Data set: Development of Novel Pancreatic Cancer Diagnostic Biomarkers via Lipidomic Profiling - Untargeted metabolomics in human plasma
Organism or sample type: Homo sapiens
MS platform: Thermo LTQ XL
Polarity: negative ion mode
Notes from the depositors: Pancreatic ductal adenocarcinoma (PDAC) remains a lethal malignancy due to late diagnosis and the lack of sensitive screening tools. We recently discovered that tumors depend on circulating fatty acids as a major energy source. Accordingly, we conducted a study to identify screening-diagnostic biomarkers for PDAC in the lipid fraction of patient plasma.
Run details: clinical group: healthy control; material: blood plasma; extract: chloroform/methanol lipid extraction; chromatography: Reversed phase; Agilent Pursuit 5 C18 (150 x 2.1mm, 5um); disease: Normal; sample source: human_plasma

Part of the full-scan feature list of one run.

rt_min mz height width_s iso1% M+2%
0.31 205.0 5.2e4 12 - -
0.44 91.0 1.1e6 2 - -
0.44 89.0 9.3e4 7 - -
0.65 205.0 5.3e4 11 - -
0.68 91.0 5.4e5 9 - -
0.69 89.0 7.1e4 8 - -
0.94 205.0 4.9e4 7 - -
0.99 89.0 6.8e4 16 - -
1.05 160.8 9.5e5 4 - -
1.05 162.8 9.1e5 3 - -
1.05 197.8 6.4e5 2 - -
1.05 195.8 4.7e5 2 - -
1.05 164.9 3.0e5 4 - -
1.05 154.9 2.9e5 2 - -
1.05 156.9 1.8e5 4 - -
1.07 150.9 1.0e6 6 - -
1.07 152.9 9.5e5 6 - -
1.07 268.8 7.2e5 5 - -
1.07 210.8 6.0e5 5 - -
1.07 266.8 4.8e5 4 - -
1.07 208.9 4.7e5 7 - -
1.07 270.8 4.6e5 4 - -
1.07 154.9 3.5e5 4 - -
1.07 212.8 2.7e5 4 - -
1.10 215.0 3.1e6 9 - -
1.10 92.9 1.2e6 7 - -
1.11 217.0 1.0e6 9 - -
1.12 94.9 1.3e6 7 - -
1.12 269.1 3.9e5 14 - -
1.14 218.9 3.0e5 6 - -
1.15 225.1 1.1e6 12 - -
1.15 220.9 2.8e5 6 - -
1.16 103.0 2.0e6 8 - -
1.16 91.0 8.8e5 11 - -
1.16 105.0 7.0e5 10 - -
1.18 170.9 5.4e5 9 - -
1.18 228.9 4.4e5 10 - -
1.18 230.9 2.6e5 5 - -
1.18 296.9 2.6e5 4 - -
1.20 238.9 5.5e5 9 - -
1.24 113.0 3.5e6 8 - -
1.24 179.1 1.4e6 11 - -
1.24 181.0 6.3e5 7 - -
1.24 249.0 5.4e5 7 - -
1.24 89.0 4.8e5 14 - -
1.24 129.0 2.7e5 6 - -
1.24 306.9 2.4e5 6 - -
1.24 316.9 2.1e5 2 - -
1.25 157.0 5.4e5 8 - -
1.29 464.3 1.6e5 2 - -
1.30 147.0 4.1e5 7 - -
1.32 167.0 2.4e5 7 - -
1.34 210.8 1.9e5 12 - -
1.34 208.8 1.5e5 6 - -
1.35 150.9 3.4e5 18 - -
1.35 152.9 3.1e5 18 - -
1.35 108.9 1.6e5 3 - -
1.38 129.1 2.1e5 4 - -
1.39 160.8 9.5e5 25 - -
1.39 162.8 8.9e5 25 - -
1.44 197.8 6.3e5 24 - -
1.44 195.8 4.8e5 24 - -
1.45 199.8 3.1e5 23 - -
1.46 164.8 3.0e5 24 - -
1.57 154.9 1.4e5 13 - -
1.65 255.8 1.2e5 9 - -
1.65 257.8 1.2e5 11 - -
1.71 410.2 2.6e6 22 22 -
1.71 412.2 8.4e5 22 23 -
1.78 374.2 5.0e5 10 21 -
1.79 420.2 4.1e6 10 23 -
1.82 239.1 3.5e5 7 - -
1.92 150.9 1.6e5 26 - -
1.93 152.9 1.5e5 28 - -
1.97 164.9 1.9e5 67 - -
1.97 221.8 1.2e5 7 - -
2.00 91.0 1.1e6 3 - -
2.00 255.8 2.7e5 21 - -
2.00 257.8 2.6e5 21 - -
2.00 219.8 1.8e5 21 - -
2.07 329.2 3.9e5 9 - -
2.07 331.1 1.1e5 5 - -
2.09 293.2 1.4e6 9 18 -
2.09 351.1 1.6e5 8 - -
2.10 191.1 4.1e5 8 - -
2.11 221.8 9.5e4 6 - -
2.20 154.9 7.4e4 30 - -
2.26 89.0 1.0e5 11 - -
2.27 91.0 5.3e5 3 - -
2.27 213.0 2.6e5 132 - -
2.27 105.0 1.8e5 66 - -
2.27 228.9 5.5e4 30 - -
2.28 166.9 5.1e4 13 - -
2.32 232.9 7.4e4 44 - -
2.45 169.0 1.3e5 129 - -
2.45 141.0 4.7e4 8 - -
2.48 267.1 1.1e5 8 - -
2.48 311.2 5.0e4 6 - -
2.56 166.9 4.1e4 8 - -
2.59 119.9 4.6e4 15 - -
